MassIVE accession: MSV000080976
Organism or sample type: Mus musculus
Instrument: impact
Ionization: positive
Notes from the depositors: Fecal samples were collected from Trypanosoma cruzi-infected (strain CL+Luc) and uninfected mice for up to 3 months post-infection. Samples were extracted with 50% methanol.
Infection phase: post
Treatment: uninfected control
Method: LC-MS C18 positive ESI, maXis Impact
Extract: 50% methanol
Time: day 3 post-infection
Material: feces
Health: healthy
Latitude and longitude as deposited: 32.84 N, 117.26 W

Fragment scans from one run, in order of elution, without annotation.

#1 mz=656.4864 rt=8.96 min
strong (>30%): 87.049 89.065 99.087 115.080 117.096 133.090 157.128 175.137 177.117 389.247 653.419
medium (5-30%): 233.178 363.200 391.238 421.237 447.293 505.339 593.383

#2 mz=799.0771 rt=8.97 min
strong (>30%): 99.086 115.081 117.096 157.127 175.137 233.178 389.254 651.393
medium (5-30%): 108.091 157.108 186.128 447.291 505.334 535.320 709.432 767.480 795.547 796.513

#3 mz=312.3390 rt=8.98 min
strong (>30%): 88.082
medium (5-30%): 122.065 146.054 178.054 184.889 197.051 214.074 242.289

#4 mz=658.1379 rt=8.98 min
strong (>30%): 87.050 89.065 99.085 115.081 117.096 133.091 157.128 175.137 177.113 389.252 447.294 505.339
medium (5-30%): 144.079 405.244 477.303 563.380 621.421 655.400

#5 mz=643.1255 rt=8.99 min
strong (>30%): 89.066 99.085 115.080 117.097 133.091 157.126 175.137 177.116 377.216
medium (5-30%): 87.050 233.180 391.227 435.259 447.293 449.274 463.291 505.333 507.314

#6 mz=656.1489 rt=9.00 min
strong (>30%): 87.050 115.080 117.095 133.091 175.136 233.179 389.253 447.294 563.379
medium (5-30%): 89.065 99.086 157.110 157.125 177.118 491.316 505.336 607.405 621.421

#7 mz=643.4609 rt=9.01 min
strong (>30%): 87.049 89.066 99.086 115.081 117.096 133.091 157.126 175.136 177.116 233.177 363.202 389.251 437.231 447.289 505.334 549.348 563.382
medium (5-30%): 371.242

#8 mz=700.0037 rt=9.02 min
strong (>30%): 117.096 157.109 175.136 186.127 233.178 331.212 389.254 447.294 505.335 563.377 621.421 679.457 698.119 698.454
medium (5-30%): 313.201 448.303 506.335 622.425

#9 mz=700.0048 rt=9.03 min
strong (>30%): 117.096 175.137 389.252 447.295 505.336 563.377 621.418 679.462 698.114 698.452
medium (5-30%): 157.109 177.119 186.126 233.179 313.201 331.210 371.242 448.299

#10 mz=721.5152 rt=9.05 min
strong (>30%): 87.051 99.085 117.095 133.090 157.127 175.136 177.115 233.177
medium (5-30%): 89.064 108.091 115.080 144.080 166.093 221.144 377.214 391.230 447.289 609.379

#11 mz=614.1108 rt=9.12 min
strong (>30%): 87.051 99.087 117.095 133.092 175.137 233.177 313.204 355.070 371.244 389.253 407.227 418.261 447.292 448.291 505.336 563.376 581.354 611.390

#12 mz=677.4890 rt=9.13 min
strong (>30%): 99.086 115.080 117.096 133.090 175.137 177.117
medium (5-30%): 87.049 89.065 144.081 157.127 233.180 349.185 447.288 493.300 505.326 579.377 667.427 674.442

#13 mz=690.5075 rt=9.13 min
strong (>30%): 99.086 117.096 133.090 157.128 175.135
medium (5-30%): 87.049 89.065 115.080 166.096 177.116 233.179 389.246 393.213 433.278 447.295 563.377 607.406 688.442

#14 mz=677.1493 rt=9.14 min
strong (>30%): 89.065 99.085 115.080 117.096 133.091 157.126 175.136 177.116 447.295
medium (5-30%): 87.050 166.096 233.179 393.215 491.318 505.331 593.394 651.428 653.423

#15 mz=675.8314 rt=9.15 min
strong (>30%): 87.050 89.065 99.084 115.081 117.095 133.090 157.126 175.137 177.117 233.180
medium (5-30%): 144.082 166.095 197.119 405.249 447.294 505.335 523.309 593.387

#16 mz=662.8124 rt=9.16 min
strong (>30%): 87.049 89.066 99.086 117.095 133.091 175.136 177.115 233.180 349.182 389.254 447.294 505.333 551.340 563.379 623.398 659.438 659.697 659.946

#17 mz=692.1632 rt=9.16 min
strong (>30%): 87.050 99.086 117.096 133.090 157.126 175.137 177.117 233.180 389.254 447.293 505.333 563.376
medium (5-30%): 89.066 186.129 313.204 477.303 503.322 688.778

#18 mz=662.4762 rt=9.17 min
strong (>30%): 89.066 99.086 115.080 117.096 133.090 175.136 177.118 233.178 447.292 659.443
medium (5-30%): 157.125 313.203 389.254 419.264 505.332 563.377 621.422 659.953

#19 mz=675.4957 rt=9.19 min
strong (>30%): 87.049 99.086 117.095 133.091 157.127 175.137 177.116 389.254 447.291 505.331 673.432 673.774
medium (5-30%): 89.064 115.081 563.376 597.350 621.418 655.385

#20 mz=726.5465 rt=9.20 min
strong (>30%): 108.091 115.081 117.096 157.126 175.137 233.178 331.214 389.251 447.293 505.336 563.379 621.419 679.461
medium (5-30%): 87.050 99.085 133.090 157.109 313.201

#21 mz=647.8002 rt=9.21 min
strong (>30%): 87.049 99.084 115.080 117.096 133.090 157.127 175.136 177.115 233.178 389.252 447.292 505.334 621.422
medium (5-30%): 89.067 108.091 433.277 623.395 644.753

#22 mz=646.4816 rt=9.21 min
strong (>30%): 99.085 115.080 117.096 133.089 157.127 175.137 505.338
medium (5-30%): 89.065 157.110 177.116 389.242 391.232 393.214 447.290 449.277 451.253 563.382 637.417

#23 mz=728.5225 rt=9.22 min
strong (>30%): 117.096 133.091 157.127 175.137 186.128 233.178 389.254 447.293 505.337 563.377 621.418 679.461
medium (5-30%): 87.050 99.084 115.081 157.108 331.209 622.423

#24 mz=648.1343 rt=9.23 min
strong (>30%): 89.065 99.085 115.080 117.096 133.090 157.126 175.137 177.115 233.178 389.251 393.212 447.294 505.335 563.380 621.415 625.381
medium (5-30%): 144.083 313.201

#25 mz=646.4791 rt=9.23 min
strong (>30%): 87.049 117.096 133.091 175.138 177.116 233.178 313.198 389.250 447.294 505.338 563.378 621.422 625.373
medium (5-30%): 89.065 115.081 157.127 393.211 433.281

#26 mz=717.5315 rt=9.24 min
strong (>30%): 108.091 115.079 117.096 133.091 157.128 175.137 233.177 389.251 447.297 505.336 621.419
medium (5-30%): 99.085 186.129 331.210 563.376 664.442 679.458 714.136

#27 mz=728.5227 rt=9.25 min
strong (>30%): 99.085 115.080 117.096 157.127 175.136 233.179 331.211 389.252 447.293 505.333 563.377 621.419 679.459
medium (5-30%): 133.089 157.108 186.127 313.203 448.294

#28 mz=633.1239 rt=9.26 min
strong (>30%): 99.085 117.096 133.091 175.138 233.178 389.251 447.293 505.332 563.372
medium (5-30%): 87.049 89.065 115.080 157.109 157.127 177.116 349.185 407.230 621.416

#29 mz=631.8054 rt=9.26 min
strong (>30%): 87.050 99.085 115.080 117.096 133.091 157.126 175.137 177.117 233.179 331.210 349.184 389.251 418.253 447.292 505.337 563.378 621.410 629.741

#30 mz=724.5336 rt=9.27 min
strong (>30%): 99.085 115.081 117.096 133.091 157.126 175.136 233.178 389.252 447.294 505.335 563.374 621.419
medium (5-30%): 87.050 177.117 186.127 291.221 331.210 679.462

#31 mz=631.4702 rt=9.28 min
strong (>30%): 89.065 99.086 115.080 117.096 133.090 157.127 175.137 233.177 349.186 389.254 407.227 447.290 505.335 563.375 621.417 629.414 629.742
medium (5-30%): 355.074

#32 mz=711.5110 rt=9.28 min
strong (>30%): 99.085 115.080 117.096 133.090 157.128 175.137 177.117
medium (5-30%): 87.049 89.064 233.178 393.210 449.273 463.289 593.390 637.415 667.426 708.466 709.471

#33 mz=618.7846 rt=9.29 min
strong (>30%): 89.065 99.085 117.096 133.091 157.126 175.137 363.201 389.251 421.244 447.291 505.335 537.325 563.373
medium (5-30%): 115.080 177.116 233.178 371.245 595.363

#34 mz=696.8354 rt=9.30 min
strong (>30%): 99.085 115.079 117.096 133.090 157.125 175.137 177.117 233.178
medium (5-30%): 87.049 89.064 166.092 393.211 447.288 463.291 505.327 637.410 667.421 693.447

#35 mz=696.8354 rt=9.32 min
strong (>30%): 89.065 99.085 115.080 117.095 133.090 144.081 157.127 175.137 177.116
medium (5-30%): 87.048 233.179 391.233 447.292 505.330 563.370 593.391 651.430 681.439

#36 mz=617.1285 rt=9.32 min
strong (>30%): 87.049 99.085 115.080 117.097 133.090 175.139 313.201 363.201 389.253 447.296 505.339 563.377 595.367 614.736 615.072
medium (5-30%): 157.128 331.211 537.325

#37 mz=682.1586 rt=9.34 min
strong (>30%): 87.049 89.064 99.085 115.080 117.096 133.090 157.126 175.137 177.116 233.178 505.336 679.453
medium (5-30%): 361.225 389.251 405.247 447.291 637.410 679.118

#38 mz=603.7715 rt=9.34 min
strong (>30%): 99.086 117.096 133.091 175.137 233.180 389.253 435.258 447.296 505.334 563.378
medium (5-30%): 89.065 313.199 319.175 377.218 403.249 448.297 493.299 551.340

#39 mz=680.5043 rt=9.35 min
strong (>30%): 87.051 99.084 115.080 117.096 133.090 175.137 233.177 447.296
medium (5-30%): 89.065 157.127 177.115 405.248 446.289 477.309 505.332 593.391 667.426 677.415

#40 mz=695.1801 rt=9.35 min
strong (>30%): 87.049 99.085 115.080 117.096 133.089 175.137 177.117 233.179 389.255 447.291 563.376 692.779 693.117 693.452
medium (5-30%): 157.126 505.335 621.414 679.463

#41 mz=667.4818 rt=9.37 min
strong (>30%): 87.050 89.065 99.086 115.080 117.095 133.090 157.125 175.138 177.117 419.261 447.294 664.431
medium (5-30%): 233.176 363.200 389.251 477.304 535.346 593.387

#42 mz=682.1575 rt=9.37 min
strong (>30%): 115.080 117.096 133.090 175.136 389.253 447.295 505.332 679.456
medium (5-30%): 99.086 157.126 177.116 233.179 433.268 437.237 563.376 607.404 621.425 669.408

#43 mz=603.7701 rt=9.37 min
strong (>30%): 115.080 117.094 133.091 157.124 175.136 313.201 371.240 389.253 432.275 447.292 493.300 505.336 551.343 563.374 600.390 600.726 601.059 601.402

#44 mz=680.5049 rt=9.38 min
strong (>30%): 89.065 99.086 108.091 115.080 117.095 133.091 157.127 175.138 233.178 389.254 447.295 505.335 563.372 669.403 677.412 678.113 678.445 678.780

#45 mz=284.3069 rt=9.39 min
strong (>30%): 70.072 71.093 83.091 84.087 97.105 98.101 266.288

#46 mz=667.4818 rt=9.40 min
strong (>30%): 87.050 99.085 115.080 117.096 133.091 157.128 175.136 233.178 389.254 447.292 505.334 563.377
medium (5-30%): 177.117 371.231 477.306 621.422 625.376 639.393

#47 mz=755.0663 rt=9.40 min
strong (>30%): 99.085 115.080 117.096 157.127 175.136 186.128 233.178 389.253 447.294 505.335 563.378 621.419 679.459
medium (5-30%): 108.090 157.108 313.201 448.298 737.503

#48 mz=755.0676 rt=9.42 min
strong (>30%): 115.080 117.095 157.127 175.137 233.178 389.253 447.296 505.336 563.378 621.420 679.461
medium (5-30%): 87.049 99.086 157.108 186.128 331.211 506.341 737.498

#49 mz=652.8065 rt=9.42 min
strong (>30%): 87.051 99.085 115.080 117.096 133.090 157.127 175.136 177.116 233.178 349.184 389.250 447.293 505.334 563.375 621.422 639.400
medium (5-30%): 89.065 433.277

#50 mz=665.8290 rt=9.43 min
strong (>30%): 87.049 99.086 117.096 133.091 175.137 177.115 313.200 389.253 393.210 447.294 505.336 563.376 621.419 625.379 663.433 663.772 664.100
medium (5-30%): 331.212

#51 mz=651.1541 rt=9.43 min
strong (>30%): 87.049 99.086 115.080 117.096 133.090 157.127 175.137 233.178 389.248 447.292 505.331 563.378 621.417 648.444 648.691 648.937 649.089 649.427

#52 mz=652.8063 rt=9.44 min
strong (>30%): 87.050 99.086 115.080 117.095 133.090 157.126 175.137 177.116 233.178 349.185 389.253 407.227 447.293 505.333 563.375 621.419 639.395 649.423

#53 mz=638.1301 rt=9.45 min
strong (>30%): 87.050 89.065 99.086 115.079 117.096 133.091 157.126 175.137 233.175 389.254 447.295 505.336 563.375 635.414 635.666 635.910
medium (5-30%): 177.115 491.320

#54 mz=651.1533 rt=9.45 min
strong (>30%): 115.080 117.095 133.091 157.126 175.137 233.178 389.250 447.293 505.334 563.373 621.418 639.393 648.432 648.686 648.756 649.093 649.427
medium (5-30%): 648.941

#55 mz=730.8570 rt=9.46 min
strong (>30%): 99.085 115.080 117.096 133.090 144.082 157.126 175.136 177.117 233.177 727.482
medium (5-30%): 87.049 89.065 405.247 565.358 637.412 711.452 725.464 728.491

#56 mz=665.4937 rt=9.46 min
strong (>30%): 117.095 175.137 663.432 663.766
medium (5-30%): 87.049 115.079 133.091 233.179 389.251 393.214 447.294 505.333 509.293 563.377 567.336 621.420 625.375 639.763

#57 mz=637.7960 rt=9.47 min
strong (>30%): 89.065 99.084 115.081 117.095 133.090 157.127 175.136 389.252 447.294 505.335 563.377 621.416
medium (5-30%): 313.199 371.241 421.244 433.279 635.412 635.661

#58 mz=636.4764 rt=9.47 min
strong (>30%): 87.050 117.096 133.091 157.128 175.137 233.177 331.210 363.201 389.254 447.293 505.334 563.377 621.417 634.083 634.419
medium (5-30%): 89.065 99.086 634.752

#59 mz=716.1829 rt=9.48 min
strong (>30%): 87.049 99.086 115.080 117.096 133.090 157.126 175.137 177.116
medium (5-30%): 89.065 144.082 233.178 461.287 477.304 507.310 681.441 695.452 709.470 712.803

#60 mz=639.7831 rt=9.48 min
strong (>30%): 99.086 117.096 133.090 157.126 175.136 233.180 363.199 380.251 389.253 421.242 447.295 483.303 505.336 563.379 595.367 621.423 637.434 637.936

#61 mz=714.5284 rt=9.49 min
strong (>30%): 87.048 89.065 99.086 115.081 117.095 133.090 144.080 157.127 175.136 177.117 233.178 712.466
medium (5-30%): 347.210 505.330 595.366 651.435 711.442 712.127

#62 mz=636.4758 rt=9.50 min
strong (>30%): 117.096 175.136 233.178 313.200 363.201 389.252 421.243 447.293 505.337 537.325 563.378 595.366 621.419 634.080 634.419 634.748
medium (5-30%): 99.085 157.126

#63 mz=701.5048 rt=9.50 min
strong (>30%): 87.049 99.085 115.080 117.096 133.090 157.125 175.137 177.116 698.452 698.955 699.457
medium (5-30%): 89.065 233.177 391.233 447.290 477.306 609.386 698.130

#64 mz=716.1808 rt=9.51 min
strong (>30%): 87.049 89.065 99.085 117.096 133.090 157.125 175.136 177.116 233.178 505.333
medium (5-30%): 115.080 144.083 166.095 389.251 447.292 679.460 712.456 713.429

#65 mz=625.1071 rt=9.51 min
strong (>30%): 117.096 175.137 389.253 447.294 505.336 563.376 622.028
medium (5-30%): 99.086 115.080 133.090 157.127 177.116 233.179 313.202 432.275 461.291 621.418 623.033

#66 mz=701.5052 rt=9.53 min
strong (>30%): 87.049 89.065 99.086 115.080 117.096 133.090 157.126 175.138 233.177 389.253 447.289 505.335 563.376 698.456 698.956
medium (5-30%): 419.263 609.380 699.462

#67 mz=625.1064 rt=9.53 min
strong (>30%): 117.096 389.252 447.293 505.337 622.029
medium (5-30%): 133.091 175.136 319.174 331.213 371.243 377.218 403.253 435.255 461.294 563.378 609.386 621.418 623.031

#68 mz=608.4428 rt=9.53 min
strong (>30%): 87.049 117.096 157.126 175.137 233.177 331.211 389.253 391.233 410.262 447.296 449.278 505.335 563.376 565.356
medium (5-30%): 115.080 371.242 439.282 507.314

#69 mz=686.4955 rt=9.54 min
strong (>30%): 87.050 89.065 99.086 115.081 117.096 133.091 157.127 175.137 177.117 233.179 609.383 637.419 667.427 681.437 683.445 684.963
medium (5-30%): 683.790 684.124

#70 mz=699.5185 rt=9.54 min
strong (>30%): 99.086 115.079 117.096 133.090 157.127 175.136 177.116 233.178 355.074 389.253 447.293 505.332 549.356 563.376 621.420 697.453 697.791
medium (5-30%): 87.050

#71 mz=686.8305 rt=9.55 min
strong (>30%): 87.050 99.086 115.081 117.095 133.091 157.126 175.136 177.117 233.176 505.334 683.440 684.967 685.213
medium (5-30%): 89.065 391.234 419.264 535.345 681.439

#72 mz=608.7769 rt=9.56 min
strong (>30%): 117.096 157.125 175.136 233.180 313.202 389.255 391.231 447.297 449.275 505.335 507.315 563.381 565.358
medium (5-30%): 87.049 99.085 133.091 331.215 468.300

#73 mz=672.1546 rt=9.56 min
strong (>30%): 87.049 89.065 99.084 117.096 133.090 157.125 175.137 177.117 233.178 435.256 477.304 637.412 651.429 667.422 668.773 669.110 669.437 669.932

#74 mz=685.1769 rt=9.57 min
strong (>30%): 99.086 115.079 117.095 133.090 157.127 175.137 177.117 389.253 447.289 563.375 621.418 682.783 683.441
medium (5-30%): 87.049 89.065 233.178 505.330 683.116
